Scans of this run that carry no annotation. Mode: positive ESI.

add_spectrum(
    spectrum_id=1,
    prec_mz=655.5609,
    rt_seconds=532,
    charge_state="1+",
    mz=[104.9924,106.1108,172.9902,199.0637,200.9242,259.8758,301.1497,301.2112,310.1980,331.9301,357.1790,359.1861,373.1640,374.1915,375.1834,377.1975,393.1943,395.2078,455.6682,512.6670,518.7037,573.4120,637.4112],
    intensity=[0.046,0.021,0.033,0.020,0.024,0.026,0.025,0.471,0.022,0.027,0.024,0.026,0.232,0.080,1.000,0.139,0.043,0.048,0.027,0.025,0.027,0.031,0.081]
)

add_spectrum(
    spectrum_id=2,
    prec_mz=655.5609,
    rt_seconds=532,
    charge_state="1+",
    mz=[301.2436,341.1449,368.2726,373.0474,374.1819,375.1556,377.2570,392.9855,439.0972,520.3649,521.4220,525.3075,527.0480,535.3408,545.4214,547.4417,557.5907,563.5353,565.4095,573.2719,579.5515,595.4168,597.4729,599.3032,611.3773,619.3707,637.2809,638.2372],
    intensity=[0.107,0.033,0.024,0.192,0.107,1.000,0.148,0.042,0.023,0.042,0.045,0.025,0.021,0.024,0.024,0.027,0.021,0.027,0.021,0.060,0.037,0.062,0.084,0.121,0.027,0.029,0.173,0.060]
)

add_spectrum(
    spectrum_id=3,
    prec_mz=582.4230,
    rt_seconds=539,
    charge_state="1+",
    mz=[94.8637,104.1068,152.1017,170.1150,184.0734,239.0381,250.0439,258.1063,259.0869,283.2632,321.2094,362.4148,437.2966,471.2367,506.3610,524.3711],
    intensity=[0.043,0.615,0.043,0.051,0.838,0.045,0.054,0.061,0.049,0.616,0.064,0.045,0.049,0.047,0.181,1.000]
)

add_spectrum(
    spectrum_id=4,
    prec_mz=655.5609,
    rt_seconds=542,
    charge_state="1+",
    mz=[93.9807,96.9945,103.9875,104.1066,153.1453,157.0887,169.9713,184.0725,255.8902,301.2090,333.8142,335.9000,373.1668,373.3343,373.7883,374.1904,375.1835,393.1899,432.6514,484.2307,635.7809],
    intensity=[0.062,0.054,0.051,0.080,0.055,0.054,0.051,0.127,0.055,0.138,0.066,0.057,0.221,0.050,0.061,0.087,1.000,0.087,0.061,0.062,0.056]
)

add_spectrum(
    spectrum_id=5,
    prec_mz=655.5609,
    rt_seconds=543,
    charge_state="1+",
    mz=[252.2726,301.3003,373.1632,374.2086,375.1881,377.3175,393.1615,482.4788,521.7018,524.3591,573.6278,579.5832,588.0748,597.5342,599.4214,637.5435,638.5941,644.3344],
    intensity=[0.029,0.029,0.139,0.101,1.000,0.048,0.057,0.026,0.049,0.334,0.021,0.044,0.024,0.075,0.073,0.100,0.055,0.025]
)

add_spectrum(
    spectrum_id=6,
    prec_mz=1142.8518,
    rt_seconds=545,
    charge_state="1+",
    mz=[359.3629,487.4291,506.3531,522.4127,524.3406,525.1898,530.0415,546.4124,547.5828,548.3730,619.6229,722.5179,724.3648,773.3572,862.7702,968.3875,1023.8068,1039.4844,1054.0698,1057.8917,1083.8916,1084.8362,1104.8214,1106.7991,1111.8143,1124.8800,1125.7937],
    intensity=[0.025,0.223,0.054,0.051,0.663,0.090,0.034,1.000,0.032,0.064,0.031,0.031,0.049,0.034,0.203,0.023,0.051,0.204,0.043,0.028,0.067,0.068,0.111,0.146,0.021,0.026,0.143]
)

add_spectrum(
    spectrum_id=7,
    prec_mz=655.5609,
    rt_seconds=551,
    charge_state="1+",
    mz=[357.2495,372.2066,373.1580,374.2661,375.1606,393.1272,581.1125,595.4872,597.4527,599.3870,611.6209,619.2758,637.4432,638.4063],
    intensity=[0.022,0.034,0.150,0.121,1.000,0.036,0.020,0.025,0.062,0.025,0.039,0.021,0.119,0.125]
)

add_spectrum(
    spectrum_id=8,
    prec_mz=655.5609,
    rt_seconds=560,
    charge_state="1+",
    mz=[103.1289,120.9874,209.7890,209.8296,317.6752,323.1943,340.7042,362.3949,373.1658,374.1949,375.1839,437.2015,494.0568,518.0334,605.0772,610.0643],
    intensity=[0.075,0.086,0.078,0.074,0.096,0.070,0.087,0.068,0.335,0.143,1.000,0.084,0.075,0.084,0.069,0.093]
)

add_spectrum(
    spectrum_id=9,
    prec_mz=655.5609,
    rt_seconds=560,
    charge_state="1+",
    mz=[286.7331,334.1743,373.2059,375.0889,377.1331,393.2274,521.3859,570.4626,593.6081,597.4172,599.2239,611.5144,619.1688,631.8179,637.4771,638.4288,655.5687],
    intensity=[0.023,0.032,0.161,1.000,0.060,0.033,0.047,0.053,0.022,0.086,0.074,0.024,0.055,0.068,0.180,0.086,0.318]
)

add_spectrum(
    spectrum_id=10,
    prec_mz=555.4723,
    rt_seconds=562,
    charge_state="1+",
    mz=[133.0853,134.8829,135.8251,146.9830,157.0888,185.0602,202.1323,213.0413,271.2934,298.3089,311.0544,401.0978,422.3124,430.3681,513.0527,537.4374,548.9232],
    intensity=[0.659,0.330,0.308,0.400,0.345,0.313,0.326,0.336,0.340,0.562,0.335,0.401,0.395,0.444,0.371,1.000,0.360]
)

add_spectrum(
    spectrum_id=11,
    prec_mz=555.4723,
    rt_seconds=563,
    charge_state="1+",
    mz=[251.0361,255.2790,270.3026,283.2729,300.3514,303.0458,327.1877,338.9416,341.3765,369.4377,403.2168,411.3297,430.4750,431.3339,435.4292,439.3091,449.4281,450.3279,457.2695,459.5527,464.1785,470.3878,479.4776,494.8673,495.5418,496.2348,497.4004,498.0049,508.7812,513.3882,519.4773,523.5230,536.6678,537.4269,538.4078,551.3132],
    intensity=[0.026,0.032,0.029,0.023,0.025,0.030,0.028,0.077,0.031,0.025,0.032,0.033,0.037,0.028,0.023,0.023,0.031,0.028,0.048,0.022,0.024,0.041,0.034,0.023,0.032,0.023,0.901,0.051,0.024,0.026,0.133,0.033,0.199,1.000,0.909,0.025]
)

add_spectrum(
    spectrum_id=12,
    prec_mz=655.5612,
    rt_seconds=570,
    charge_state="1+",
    mz=[172.9933,216.0905,245.1056,248.9752,263.0381,311.7333,323.8527,328.8346,357.1736,367.3619,373.1626,373.2031,374.1911,375.1836,393.1941,543.1817,589.6645,599.2531,626.7249,629.5992,637.4141],
    intensity=[0.023,0.021,0.024,0.023,0.023,0.024,0.021,0.026,0.060,0.027,0.178,0.043,0.092,1.000,0.056,0.030,0.026,0.034,0.021,0.021,0.083]
)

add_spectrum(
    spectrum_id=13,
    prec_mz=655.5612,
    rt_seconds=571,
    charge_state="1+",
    mz=[373.0236,374.1952,375.1465,377.1882,517.3756,565.4666,570.4098,579.4525,595.3885,597.4266,599.2352,611.3936,636.5619,637.4705,638.3478],
    intensity=[0.137,0.083,1.000,0.025,0.024,0.022,0.043,0.024,0.029,0.117,0.038,0.020,0.022,0.161,0.268]
)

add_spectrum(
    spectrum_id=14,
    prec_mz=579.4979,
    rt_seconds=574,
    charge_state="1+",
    mz=[171.0686,185.0710,263.2913,301.1450,377.3851,391.4098,403.4503,407.4247,421.3769,435.4849,525.5568,543.4877,560.6480,561.5184],
    intensity=[0.035,0.071,0.030,0.039,0.166,0.175,0.038,0.026,0.041,0.028,0.023,0.104,0.128,1.000]
)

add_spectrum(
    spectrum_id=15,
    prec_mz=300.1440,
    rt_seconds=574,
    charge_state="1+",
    mz=[272.2940,300.1444],
    intensity=[0.007,1.000]
)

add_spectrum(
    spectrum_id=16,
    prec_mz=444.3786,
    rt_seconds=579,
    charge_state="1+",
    mz=[183.2201,185.1428,218.2605,229.2282,234.1858,238.2503,241.2755,257.2153,279.2222,285.2730,286.3022,289.3419,304.1236,311.1633,313.3245,314.3244,316.7957,324.3175,325.3689,341.8049,343.3144,345.2999,360.3716,370.2341,380.3519,388.2946,402.4695,407.4244,408.4396,409.3279,412.3186,416.3358,426.4114,427.3613,435.0621,436.1703],
    intensity=[0.080,0.756,0.087,0.067,0.052,0.066,0.061,0.190,0.071,0.055,0.083,0.062,0.142,0.132,0.156,0.056,0.090,1.000,0.366,0.058,0.117,0.082,0.076,0.052,0.059,0.087,0.077,0.100,0.056,0.067,0.100,0.105,0.732,0.529,0.155,0.053]
)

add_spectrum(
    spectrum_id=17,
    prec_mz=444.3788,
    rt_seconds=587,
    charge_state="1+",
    mz=[173.9891,174.1102,185.1537,197.1590,227.9981,300.1465,309.8689,311.2913,325.3289],
    intensity=[0.116,0.140,1.000,0.114,0.130,0.400,0.122,0.148,0.187]
)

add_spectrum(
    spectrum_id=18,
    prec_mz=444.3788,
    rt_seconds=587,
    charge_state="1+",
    mz=[149.1866,177.1116,185.1823,191.0919,229.0246,248.2667,257.2119,259.1553,264.2183,288.3563,293.1477,300.2511,302.3687,304.2461,311.2573,316.3065,325.3348,329.4012,330.2932,332.1275,340.7589,357.4156,359.0571,383.7623,386.1797,386.9320,391.3353,400.2449,408.7079,412.6903,416.4476,420.9453,426.3430,427.3679,428.0850,435.5027],
    intensity=[0.039,0.091,0.418,0.039,0.059,0.096,0.072,0.128,0.046,0.051,0.065,0.142,0.058,0.088,0.180,0.064,0.376,0.048,0.071,0.073,0.182,0.053,0.174,0.196,0.066,0.081,0.077,0.211,0.075,0.047,0.142,0.082,1.000,0.445,0.060,0.078]
)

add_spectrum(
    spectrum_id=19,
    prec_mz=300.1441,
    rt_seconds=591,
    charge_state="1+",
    mz=[108.9869,123.1519,125.1275,164.9869,177.1101,184.1564,211.1613,216.2503,225.2697,231.1628,237.2989,240.1522,246.2521,252.2623,257.2118,258.1050,259.0107,271.2498,272.2624,282.3511,290.7296],
    intensity=[0.049,0.026,0.049,0.034,0.039,0.051,0.102,0.021,0.039,0.025,0.050,0.113,0.023,0.022,0.023,0.067,0.033,0.031,0.240,1.000,0.040]
)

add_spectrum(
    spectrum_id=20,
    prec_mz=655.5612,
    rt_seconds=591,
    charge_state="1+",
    mz=[94.9601,105.9252,137.8995,149.0959,218.9380,226.0332,288.7104,306.0713,314.8077,314.8312,357.1678,373.1629,374.1897,375.1834,375.2511,385.8761,534.6919,543.1903,570.3690,598.9790,599.2538,627.3593,637.4136,653.4102],
    intensity=[0.036,0.028,0.032,0.029,0.033,0.037,0.035,0.035,0.032,0.028,0.072,0.189,0.055,1.000,0.068,0.033,0.031,0.040,0.060,0.039,0.068,0.034,0.145,0.054]
)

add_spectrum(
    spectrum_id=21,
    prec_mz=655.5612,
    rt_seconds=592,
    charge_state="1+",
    mz=[339.0202,359.2296,371.3283,373.1257,374.1634,375.0963,451.2121,461.2629,484.3562,492.5061,521.4174,525.3609,526.0959,527.2595,535.0480,535.7314,537.1419,539.0920,550.4503,553.3681,555.2618,570.2730,571.2090,573.3220,595.3346,597.1865,599.0397,614.1782,619.2911,624.0868,637.3447,638.6011,653.8054],
    intensity=[0.044,0.023,0.024,0.103,0.152,1.000,0.023,0.020,0.026,0.025,0.041,0.044,0.021,0.030,0.025,0.025,0.022,0.031,0.085,0.023,0.034,0.056,0.040,0.026,0.044,0.143,0.189,0.021,0.052,0.025,0.271,0.114,0.053]
)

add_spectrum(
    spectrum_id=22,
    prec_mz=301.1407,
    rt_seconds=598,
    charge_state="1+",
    mz=[97.0871,99.0341,111.0934,133.0793,139.1234,147.1889,152.0502,153.0953,159.1185,162.2086,163.0956,165.0129,171.0418,181.9579,191.1154,199.9842,205.2004,217.1328,237.1563,239.1582,240.2129,241.2149,244.1317,245.1708,254.1964,255.2867,258.1662,259.0917,263.2183,264.9467,268.3328,272.2242,273.2316,283.2532,284.2586,301.1405],
    intensity=[0.054,0.114,0.072,0.142,0.085,0.216,0.098,0.075,0.099,0.074,0.115,0.039,0.064,0.061,0.050,0.094,0.134,0.067,0.101,0.044,0.247,0.101,0.191,0.425,0.153,0.302,0.104,0.077,0.209,0.074,0.158,0.401,0.143,0.670,0.253,1.000]
)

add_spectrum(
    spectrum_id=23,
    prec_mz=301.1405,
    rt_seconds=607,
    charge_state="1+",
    mz=[86.0943,99.0876,106.1229,109.0237,120.9828,123.1542,133.0941,137.1396,152.9319,162.9704,166.9059,171.1579,175.1897,177.1247,185.0817,187.1907,199.1133,201.1953,203.1927,210.2227,213.0894,218.1524,223.1336,232.2812,240.1888,241.1647,243.2005,245.1856,246.9802,257.2772,265.0756,269.2096,282.2902,283.2741,284.1675,301.1450],
    intensity=[0.051,0.053,0.048,0.054,0.175,0.063,0.097,0.197,0.057,0.119,0.081,0.275,0.050,0.108,0.103,0.186,0.123,0.044,0.129,0.135,0.159,0.109,0.058,0.064,0.625,0.171,0.214,0.647,0.057,0.069,0.139,0.107,0.649,0.955,0.228,1.000]
)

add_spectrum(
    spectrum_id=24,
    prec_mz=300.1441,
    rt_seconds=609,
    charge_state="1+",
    mz=[95.0444,97.0921,109.1420,111.9425,116.0789,123.1192,129.0860,142.9043,156.1111,161.0632,164.9783,186.9927,193.2000,197.1024,216.2196,218.1187,225.2143,240.1639,242.2045,243.2829,254.3048,255.9027,257.1431,263.3069,264.2467,265.1725,272.2021,276.0036,281.2025,282.2152,283.2325,300.1415],
    intensity=[0.049,0.049,0.066,0.096,0.173,0.049,0.070,0.046,0.056,0.048,0.219,0.167,0.061,0.138,0.062,0.122,0.151,0.227,0.050,0.256,0.156,0.049,0.044,0.033,0.272,0.106,0.216,0.166,0.290,1.000,0.823,0.466]
)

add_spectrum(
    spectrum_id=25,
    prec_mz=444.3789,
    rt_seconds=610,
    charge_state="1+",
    mz=[123.1514,157.1688,185.1341,243.2267,259.0838,279.2687,284.0315,285.3521,292.3548,298.2712,300.3088,303.0547,304.2970,311.3555,324.3604,325.3277,332.1903,341.1197,342.4244,359.3382,360.2682,370.1836,382.2971,383.7406,384.4102,386.1225,388.4695,397.8379,399.1353,407.3765,409.4929,411.9770,424.0402,425.4654,427.4048,431.0907],
    intensity=[0.051,0.053,1.000,0.093,0.046,0.049,0.057,0.081,0.082,0.081,0.112,0.060,0.065,0.454,0.402,0.380,0.059,0.176,0.057,0.088,0.063,0.059,0.060,0.104,0.048,0.166,0.217,0.069,0.059,0.055,0.074,0.055,0.071,0.333,0.330,0.048]
)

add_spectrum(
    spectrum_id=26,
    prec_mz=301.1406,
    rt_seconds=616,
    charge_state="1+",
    mz=[97.0745,101.0949,114.0509,131.1483,147.1701,175.0404,185.1530,186.0121,189.0149,199.1944,200.1082,203.1726,205.8644,212.0291,219.2549,227.2132,229.9166,231.2704,240.2832,241.1100,243.2101,245.1306,254.1633,255.2496,256.9527,259.2114,264.3267,265.2605,268.2863,269.2644,271.0970,272.2216,273.2864,282.2876,283.2313,284.2538],
    intensity=[0.062,0.209,0.058,0.145,0.054,0.102,0.121,0.069,0.047,0.113,0.050,0.287,0.049,0.175,0.068,0.181,0.048,0.060,0.647,0.201,0.187,0.647,0.246,0.258,0.063,0.207,0.067,0.267,0.057,0.062,0.109,0.090,0.084,0.820,1.000,0.337]
)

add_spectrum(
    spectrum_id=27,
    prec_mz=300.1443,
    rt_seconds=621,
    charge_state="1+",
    mz=[148.1058,156.1726,168.1010,172.1690,177.2076,178.1129,195.1141,199.1184,201.1928,212.2047,226.1951,240.2175,254.2574,255.2995,258.0949,263.1875,264.2808,276.9507,281.2927,282.2194,283.2403],
    intensity=[0.122,0.065,0.094,0.037,0.083,0.023,0.046,0.043,0.067,0.092,0.114,0.151,0.122,0.070,0.188,0.028,0.164,0.060,0.154,1.000,0.998]
)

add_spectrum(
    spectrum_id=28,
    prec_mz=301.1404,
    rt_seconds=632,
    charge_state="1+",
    mz=[101.0743,111.1435,124.1127,132.0844,134.0840,137.0778,151.0020,163.0812,167.0035,171.1490,177.1155,185.0086,187.1117,203.1808,206.0160,227.2206,240.2328,242.0894,243.1566,245.1204,246.2588,255.1983,258.9018,264.2891,265.0395,269.2891,282.3085,283.2547],
    intensity=[0.024,0.026,0.025,0.038,0.034,0.024,0.036,0.039,0.044,0.049,0.023,0.049,0.144,0.078,0.021,0.040,0.296,0.086,0.072,0.182,0.053,0.046,0.072,0.123,0.050,0.087,1.000,0.504]
)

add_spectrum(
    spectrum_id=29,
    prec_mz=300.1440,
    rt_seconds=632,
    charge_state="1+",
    mz=[95.9846,155.1201,226.2101,240.2193,243.0507,264.2214,268.3145,270.2839,272.2567,281.2966,282.2407,283.2838],
    intensity=[0.021,0.025,0.039,0.054,0.037,0.214,0.090,0.041,0.121,0.100,1.000,0.215]
)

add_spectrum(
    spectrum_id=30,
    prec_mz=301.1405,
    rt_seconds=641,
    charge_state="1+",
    mz=[171.1150,212.2436,228.8847,240.1795,241.0954,245.1477,253.0831,257.0922,258.2199,259.1318,265.1805,268.3098,269.3033,273.1993,278.7330,282.2328,283.1962],
    intensity=[0.020,0.023,0.045,0.045,0.102,0.087,0.050,0.040,0.021,0.056,0.050,1.000,0.262,0.034,0.031,0.086,0.186]
)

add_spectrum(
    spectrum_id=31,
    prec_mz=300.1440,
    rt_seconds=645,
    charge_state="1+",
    mz=[123.1520,148.9936,152.0912,155.0220,168.0986,173.1009,176.0300,183.0564,212.2275,213.2160,223.2281,224.0569,229.9268,233.8827,239.9746,241.0277,242.0041,243.0170,263.2485,264.2094,268.3006,272.2723,282.2786,283.1612],
    intensity=[0.027,0.021,0.038,0.072,0.044,0.046,0.033,0.030,0.042,0.074,0.034,0.050,0.034,0.065,0.188,0.174,0.141,0.022,0.049,0.101,1.000,0.073,0.705,0.868]
)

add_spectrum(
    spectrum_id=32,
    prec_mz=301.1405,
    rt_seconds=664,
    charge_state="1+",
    mz=[83.0854,133.8810,141.1742,147.0046,153.1699,167.1059,168.0027,171.1322,173.1149,185.1209,189.0487,191.1648,195.1915,197.0291,210.8942,213.1931,219.0014,227.1599,231.2474,239.0989,240.1581,244.1132,245.2158,246.9080,251.2583,255.1373,258.1074,258.9409,265.1539,269.1746,272.3257,273.1272,282.1293,283.2754,284.1687],
    intensity=[0.054,0.059,0.137,0.033,0.094,0.127,0.066,0.507,0.207,0.071,0.170,0.087,0.050,0.096,0.058,0.324,0.092,0.034,0.054,0.065,0.282,0.193,0.868,0.068,0.048,0.242,0.116,0.144,0.061,0.066,0.111,0.091,0.630,1.000,0.271]
)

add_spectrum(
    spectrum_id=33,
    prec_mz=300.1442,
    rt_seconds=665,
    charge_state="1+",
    mz=[167.1763,169.1784,183.0105,185.0779,187.1657,199.0983,206.2198,211.0431,213.1857,216.0716,227.1656,240.1851,241.2431,242.1009,251.1759,252.0242,253.1713,257.1409,268.3271,270.1824,271.2144,272.2991,281.3410,282.2381,283.1151,300.1472],
    intensity=[0.073,0.036,0.125,0.098,0.129,0.078,0.284,0.128,0.098,0.053,0.045,0.130,0.068,0.087,0.034,0.053,0.113,0.171,0.078,0.114,0.086,0.075,0.156,1.000,0.827,0.118]
)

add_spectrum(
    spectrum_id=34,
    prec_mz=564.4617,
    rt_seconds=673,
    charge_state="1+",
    mz=[265.2540,270.2589,271.2798,288.3377,321.1847,322.2057,382.2183,419.5093,421.4439,423.3736,433.4003,436.3687,447.3445,451.4619,472.5078,479.1440,482.9642,501.2653,504.4192,505.2538,506.3994,507.2422,509.5947,527.5448,528.6179,545.5284,546.5229,547.3775,555.1693],
    intensity=[0.037,1.000,0.030,0.021,0.259,0.051,0.025,0.020,0.062,0.075,0.033,0.021,0.028,0.023,0.035,0.088,0.021,0.029,0.046,0.027,0.097,0.045,0.022,0.103,0.066,0.232,0.831,0.395,0.022]
)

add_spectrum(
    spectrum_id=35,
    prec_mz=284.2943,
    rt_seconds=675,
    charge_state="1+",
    mz=[88.1094,100.0865,105.0551,108.0842,109.1191,120.9230,127.9040,135.0045,138.0482,139.0897,144.1403,145.0481,155.1692,158.1139,184.1291,186.1876,191.9419,198.9330,200.0900,207.1914,208.0985,210.2631,220.0868,224.1386,225.2520,227.0819,228.2551,240.0152,241.2857,247.2710,248.2500,249.2594,254.9791,256.2385,266.2001,267.1302],
    intensity=[0.696,0.025,0.085,0.069,0.066,0.040,0.035,0.023,0.021,0.034,0.037,0.046,0.025,0.066,0.059,0.138,0.028,0.083,0.298,0.058,0.052,0.068,0.044,0.272,0.026,0.035,0.059,0.050,0.069,0.028,0.261,0.041,0.035,0.058,1.000,0.466]
)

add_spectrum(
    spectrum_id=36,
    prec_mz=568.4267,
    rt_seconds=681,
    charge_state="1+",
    mz=[187.1192,197.1293,209.0916,338.2536,429.3061,430.2990,458.3010,476.3090,476.9097,550.3880],
    intensity=[0.021,0.023,0.021,0.393,0.042,0.108,0.041,1.000,0.026,0.064]
)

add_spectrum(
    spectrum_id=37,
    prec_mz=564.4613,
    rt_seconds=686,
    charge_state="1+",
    mz=[270.2167,271.3384,282.1928,308.2022,309.3239,321.1868,322.2992,392.2815,419.3284,420.3962,422.4014,433.4710,437.3577,451.3905,465.4053,478.8011,479.4275,505.7434,506.6165,527.4975,528.5257,545.4984,546.4659,547.3474,564.4575],
    intensity=[1.000,0.026,0.035,0.030,0.041,0.217,0.033,0.024,0.032,0.022,0.031,0.032,0.030,0.065,0.036,0.025,0.083,0.026,0.027,0.105,0.045,0.242,0.571,0.350,0.677]
)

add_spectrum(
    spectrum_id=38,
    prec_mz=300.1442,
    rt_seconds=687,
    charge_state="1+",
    mz=[114.1250,137.0381,187.0883,199.1089,199.9181,214.9447,216.1877,238.8204,240.1187,254.1538,255.1933,258.1783,259.1890,264.0497,266.2580,281.2646,282.2865,283.2377],
    intensity=[0.054,0.069,0.031,0.035,0.085,0.041,0.081,0.128,0.048,0.229,0.115,0.059,0.032,0.076,0.116,0.185,0.501,1.000]
)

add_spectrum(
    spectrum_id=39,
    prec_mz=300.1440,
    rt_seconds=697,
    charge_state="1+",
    mz=[57.0783,65.0093,119.1319,143.1727,175.2072,186.1104,198.2432,213.1028,214.0064,214.7625,225.8954,237.1167,239.2912,240.1154,241.0673,243.1053,244.1020,265.1136,268.1954,272.3260,276.9442,281.2571,282.2067,283.2484],
    intensity=[0.036,0.032,0.036,0.095,0.054,0.031,0.042,0.047,0.034,0.032,0.101,0.028,0.041,0.060,0.052,0.114,0.070,0.167,0.029,0.145,0.023,0.075,0.636,1.000]
)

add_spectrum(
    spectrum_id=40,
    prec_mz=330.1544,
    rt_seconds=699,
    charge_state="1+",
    mz=[129.0432,145.1719,165.0048,176.1335,186.0401,187.1134,187.9242,190.0841,203.0791,204.1873,207.1491,209.9522,211.0906,213.1189,227.1870,231.1320,238.9722,241.2574,245.0038,247.0921,254.0338,257.1841,269.0951,270.2002,271.2726,272.1680,273.0503,274.1498,285.2281,288.2507,311.3788,312.2377,313.1086,315.1455,316.2755,330.1496],
    intensity=[0.109,0.151,0.093,0.106,0.702,0.330,0.086,0.077,0.097,0.125,0.172,0.083,0.230,0.395,0.146,0.118,0.151,0.083,0.243,0.083,0.184,0.115,0.263,0.366,0.101,0.520,0.212,0.108,0.140,0.187,0.549,0.987,1.000,0.097,0.100,0.806]
)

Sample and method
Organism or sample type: Homo sapiens
Sample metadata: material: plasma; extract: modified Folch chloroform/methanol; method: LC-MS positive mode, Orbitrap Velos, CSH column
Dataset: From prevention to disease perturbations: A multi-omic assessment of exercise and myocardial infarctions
